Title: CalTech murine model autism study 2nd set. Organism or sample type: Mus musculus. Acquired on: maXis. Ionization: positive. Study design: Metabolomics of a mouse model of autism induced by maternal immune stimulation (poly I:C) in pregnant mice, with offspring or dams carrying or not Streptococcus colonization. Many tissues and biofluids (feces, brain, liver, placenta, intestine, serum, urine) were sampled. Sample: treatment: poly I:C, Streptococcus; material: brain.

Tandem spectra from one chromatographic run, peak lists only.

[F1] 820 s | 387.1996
strong (>30%): 387.1977
medium (5-30%): 80.9485 385.2541
weak (<5%): 155.0701 202.9852 218.9193 261.0615 305.2205 320.9959 322.1646 341.1934 368.3201 370.9989 384.9900

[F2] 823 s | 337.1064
strong (>30%): 337.1069
medium (5-30%): 80.9489 82.9449 133.9796 135.0043 212.2166 216.9267 226.9525 235.1396 270.9734 311.9798 317.1346 334.2608 335.2140
weak (<5%): 265.0079 270.8704 335.0065

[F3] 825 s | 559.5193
strong (>30%): 559.5212
weak (<5%): 90.9824 96.0263 135.0067 157.1273 172.9828 177.1223 203.1282 216.9179 225.0426 226.9536 230.0968 245.9663 258.2291 284.8206 296.9814 313.0649 337.8951 362.9840 372.0787 457.2751 466.7182 467.8671 469.3116 470.3233 470.9599 515.3208 516.3290 553.9841 556.3577 556.4313 556.5419 556.8998 557.3976 557.4746

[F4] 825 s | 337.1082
strong (>30%): 337.1078
medium (5-30%): 80.9466 118.0485 126.1261 135.0054 137.1303 168.1392 203.0002 205.1593 220.0654 222.1573 235.1714 259.0883 266.9899 296.1633 317.1790 319.2528 335.1484 335.2232
weak (<5%): 189.9255

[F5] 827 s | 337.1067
strong (>30%): 337.1057
medium (5-30%): 80.9485 117.9581 135.0104 167.9007 169.9850 246.0929 250.1430 269.1254 296.0860 311.9860 320.9361 321.3193 334.9652 335.1294 335.1901 335.2248 335.2848 335.3470
weak (<5%): 312.9886 333.2873

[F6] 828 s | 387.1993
strong (>30%): 385.2552 387.2018
medium (5-30%): 80.9483 299.1441 310.8129 341.1918 385.2910
weak (<5%): 90.9791 155.0689 172.9814 184.8894 208.9073 218.8537 289.9168 323.2776 330.0675 348.9901 349.2467 385.1176

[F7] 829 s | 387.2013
strong (>30%): 385.2626 387.1961
medium (5-30%): 101.0732 163.0017 218.9209 283.1536 296.9944 336.2435 341.2013 349.1630
weak (<5%): 133.0817 135.9784 144.9910 151.1112 172.0429 187.0606 216.9241 237.2265 252.9915 261.0811 295.1855 316.9950 318.0146 319.0008 327.1546 382.8734 383.4262 385.2141

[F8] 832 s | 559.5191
strong (>30%): 559.5195
medium (5-30%): 87.0446
weak (<5%): 88.0459 132.9317 156.0010 158.0168 174.0354 181.1030 226.9522 249.1570 259.9359 285.1360 327.0053 344.9998 375.1941 377.0126 399.2248 417.2565 469.3256 470.3366 490.5163 493.2234 515.3208 516.1821 518.9977 534.0017 540.9695 549.3204 549.8431 556.3574 556.4104 556.5664 557.3666

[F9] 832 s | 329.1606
strong (>30%): 329.1586
medium (5-30%): 80.9447 90.9766 135.0041 158.9615 183.9777 212.8838 223.1343 235.9032 242.8821 260.9568 281.9114 282.8972 283.1501 286.3118 307.6858 327.2554 327.3835
weak (<5%): 134.0224 148.0344 160.0094 184.9823 192.9011 196.0180 199.0341 218.8900 223.8678 230.8938 239.8799 254.9077 260.9321 263.8977 327.1857 327.2220

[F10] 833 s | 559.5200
strong (>30%): 559.5187
medium (5-30%): 515.3248
weak (<5%): 102.1284 148.9883 158.9640 242.2782 256.2088 266.8459 296.1984 318.9266 342.6511 342.7454 396.9426 404.7954 418.9831 430.1796 440.9746 457.1512 457.2520 457.2830 473.2185 479.8155 493.0150 497.9851 513.3546 537.3604 548.9113 554.5099 556.3603 556.4053 557.0182 557.2933 557.3704 557.4093 557.5488

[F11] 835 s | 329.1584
strong (>30%): 329.1582
medium (5-30%): 90.9767 135.0043 146.8826 149.0632 190.9663 240.8812 260.9538 263.8990 283.1501 286.9085 327.2594
weak (<5%): 158.0324 158.9660 194.8689 211.0754 235.9018 258.9855 262.8980 282.1627 284.1546 287.2880 295.2291

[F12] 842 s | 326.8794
strong (>30%): 90.9771 158.9659 261.8945 281.9062 283.1646 325.3144
medium (5-30%): 91.9828 135.0102 192.0311 220.9452 228.8842 229.8891 238.8851 243.8863 247.8833 251.8979 260.9510 262.2106 262.8997 263.8937 267.1953 274.2258 276.9798 279.9002 280.8873 281.9782 282.8932 282.9548 283.3194 284.8230 284.9106 287.2991 302.9225 305.0450 325.2723 325.3416

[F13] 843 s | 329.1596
strong (>30%): 329.1580
medium (5-30%): 80.9500 87.0437 90.9763 95.0480 98.9811 135.0041 158.9744 190.8989 258.8881 273.9775 281.9049
weak (<5%): 164.0045 217.8894 245.8856 257.8828 260.9438 271.0635 273.0016 273.7372 287.1548

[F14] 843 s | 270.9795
strong (>30%): 135.0019
medium (5-30%): 85.1000 111.0678 133.0479 141.0767 154.0211 202.9881 211.0942

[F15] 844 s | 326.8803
strong (>30%): 90.9760 158.9650 220.8693 261.8991 263.8940
medium (5-30%): 134.9998 143.0719 190.9893 192.8789 195.8944 211.1030 215.9776 217.8947 217.9082 228.8974 230.8752 231.8769 235.9057 238.8793 240.8829 247.1679 251.9117 269.9199 279.9095 280.9082 282.9031 283.1509 284.8126 286.2997 286.9827 302.9836 310.3184 324.9656 325.1053 325.2140 325.3304

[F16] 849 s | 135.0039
strong (>30%): 135.0050
medium (5-30%): 74.9364
weak (<5%): 92.9052

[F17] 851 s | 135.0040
strong (>30%): 135.0042
medium (5-30%): 117.9613
weak (<5%): 92.9055

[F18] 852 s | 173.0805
strong (>30%): 173.0818
medium (5-30%): 158.0854

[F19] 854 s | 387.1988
strong (>30%): 385.2855 387.2005
medium (5-30%): 80.9490 140.0423 162.9975 163.0744 216.8982 216.9281 223.8795 268.0342 270.9882 341.1946 367.1573 385.1440 385.2529 385.3348
weak (<5%): 158.9660 215.9407 252.9783 260.9818 281.8030 320.9604 342.7758 355.2317 380.0586 381.9826 385.1063 385.1739

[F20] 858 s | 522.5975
strong (>30%): 522.5994
weak (<5%): 80.9466 115.0664 120.1128 159.0925 169.9043 182.8933 216.9252 218.9009 226.9532 242.2994 245.9248 261.1636 269.8708 270.3131 281.0156 300.3171 301.0468 315.9384 334.9390 342.9660 355.0338 388.9506 390.2945 396.8311 412.9138 432.4692 437.7835 440.9689 461.3277 478.9819 519.3939 519.5658 520.3850 520.5748

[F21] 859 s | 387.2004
strong (>30%): 385.2589 387.2004
medium (5-30%): 80.9489 99.0895 216.9315 218.9190 341.1921 385.2947
weak (<5%): 101.0701 137.0090 181.0954 262.0146 283.1558 300.9713 304.9874 309.2458 316.9094 329.1824 383.2906 385.1941

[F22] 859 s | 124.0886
strong (>30%): 124.0886
weak (<5%): 107.0620

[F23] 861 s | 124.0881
strong (>30%): 124.0881
medium (5-30%): 123.0912 123.9656
weak (<5%): 122.9661 123.0284 123.0581 124.0417

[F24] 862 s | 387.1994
strong (>30%): 385.2654 387.2008
medium (5-30%): 80.9506 129.0504 132.9913 137.1324 161.0394 168.0964 168.9623 192.9639 193.0378 216.9234 217.0855 218.9247 220.0180 235.1266 272.7863 276.9384 303.8599 310.9142 341.1831 342.1955 356.2827
weak (<5%): 135.0060 254.9751 330.0252 366.9962

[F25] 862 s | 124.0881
strong (>30%): 124.0880
weak (<5%): 107.0623

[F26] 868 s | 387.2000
strong (>30%): 385.2589 387.2032
medium (5-30%): 80.9480 90.9775 216.9234 218.9194 316.9764 319.0256 338.8750 338.9839 341.2040 364.7938
weak (<5%): 131.0552 132.9884 135.0021 196.1060 203.9126 215.9441 220.9548 254.9835 260.9119 268.2741 270.9737 283.1600 304.9807 320.9308 322.9726 342.2011 342.9666 349.2786 360.2195 384.8675 385.1743

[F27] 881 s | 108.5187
strong (>30%): 97.0115 98.0122
medium (5-30%): 88.0031 106.0156

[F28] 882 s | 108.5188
strong (>30%): 87.0051 96.0116 98.0143
medium (5-30%): 77.9934 79.9402 86.0074 87.9437 88.0063 89.9497 93.0085 95.0132 97.0120 99.0130 99.9357 100.0110 101.0079 105.0126 106.0163

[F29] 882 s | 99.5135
strong (>30%): 88.0062 97.0112
medium (5-30%): 78.9979 87.0064 87.9610 89.0055 96.0107 98.0098
weak (<5%): 77.9979 84.9460 87.0577 92.9498 94.9442

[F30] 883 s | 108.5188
strong (>30%): 87.0053 96.0100
medium (5-30%): 77.9997 86.0071 95.0135 97.0098 98.0144 99.0161 99.9481 105.0013 106.0167 107.0134
weak (<5%): 85.9765 86.0256 86.9567 88.0043 89.9411 94.9949 100.0096 101.0117 105.0308 106.0023

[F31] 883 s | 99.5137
strong (>30%): 87.0044 96.0102 97.0106
medium (5-30%): 88.0052 90.9482 93.9555 98.0089
weak (<5%): 77.9979 78.9996 90.0089 94.9413 97.1235

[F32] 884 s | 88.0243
strong (>30%): 86.0072
medium (5-30%): 77.9986

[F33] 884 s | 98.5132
strong (>30%): 87.0047 96.0094 97.0113
medium (5-30%): 86.0090 88.0058 95.0131
weak (<5%): 77.9992 83.9989 88.0228 89.0081 90.0800

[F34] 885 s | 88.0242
strong (>30%): 78.0012 86.0076

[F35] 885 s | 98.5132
strong (>30%): 87.0046 96.0108
medium (5-30%): 77.9990 88.0048 95.0110 97.0097
weak (<5%): 85.9982 86.0065 88.0264 90.9473 92.9493

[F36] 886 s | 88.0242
strong (>30%): 74.9314 77.9980 86.0090

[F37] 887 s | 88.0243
strong (>30%): 86.0081
medium (5-30%): 77.0008 77.9996 86.0715 88.0241

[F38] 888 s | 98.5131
strong (>30%): 87.0046 96.0106
medium (5-30%): 90.9523 95.0132 97.0109
weak (<5%): 78.0008 80.0386 82.9965 86.0070 86.9463 87.0805 89.0046 90.0079 94.9090

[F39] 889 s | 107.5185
strong (>30%): 86.0073 87.0044 95.0147 98.0152
medium (5-30%): 85.9814 89.9681 93.0065 93.0218 95.0443 95.9931 96.0098 98.9483 99.0366

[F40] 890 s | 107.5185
strong (>30%): 77.0038 86.0051 87.0069 95.0116
medium (5-30%): 85.8686 93.0234 96.0015 105.0047
